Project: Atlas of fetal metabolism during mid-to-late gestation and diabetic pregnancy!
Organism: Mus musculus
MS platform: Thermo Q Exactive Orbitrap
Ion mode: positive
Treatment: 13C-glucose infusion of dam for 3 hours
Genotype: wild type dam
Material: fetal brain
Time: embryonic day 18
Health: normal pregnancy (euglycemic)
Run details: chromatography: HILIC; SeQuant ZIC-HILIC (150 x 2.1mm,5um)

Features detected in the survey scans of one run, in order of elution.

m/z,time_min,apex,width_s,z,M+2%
125.019,22.39,4.7e3,117,-,-
212.063,22.45,3.4e4,31,-,-
260.996,22.45,8.7e3,152,-,-
143.030,22.45,7.0e3,200,-,-
375.923,22.45,5.7e3,114,-,-
84.081,22.45,5.0e3,27,-,-
193.142,22.45,4.9e3,41,-,-
182.028,22.45,4.8e3,103,-,-
226.158,22.45,3.4e3,24,-,-
212.176,22.51,3.1e4,48,-,-
212.074,22.51,1.7e4,89,-,-
312.998,22.51,5.0e3,72,-,-
141.050,22.56,4.6e4,207,-,-
197.008,22.56,1.2e4,149,-,-
240.996,22.56,5.5e3,65,-,-
139.017,22.62,1.2e5,190,-,-
122.006,22.62,4.2e4,166,-,-
202.921,22.62,4.2e4,159,-,-
97.991,22.62,3.7e4,186,-,-
203.955,22.62,2.5e4,162,-,-
136.949,22.62,1.9e4,159,-,-
163.032,22.62,1.5e4,169,-,-
96.957,22.62,1.4e4,156,-,-
239.963,22.62,9.8e3,149,-,-
124.041,22.62,9.4e3,177,-,-
167.046,22.62,8.7e3,204,-,-
188.941,22.62,6.8e3,149,-,-
100.024,22.62,5.0e3,152,-,-
186.943,22.68,5.0e4,162,-,-
137.983,22.68,4.3e4,162,-,-
120.972,22.68,4.2e4,162,1,13
162.928,22.68,3.5e4,162,-,-
274.055,22.68,2.8e4,148,-,-
212.010,22.68,2.1e4,27,-,-
275.089,22.68,2.1e4,158,-,-
290.033,22.68,2.1e4,155,-,-
291.067,22.68,2.0e4,151,-,-
226.935,22.68,1.7e4,159,-,-
212.137,22.68,1.3e4,47,-,-
268.892,22.68,1.2e4,152,-,-
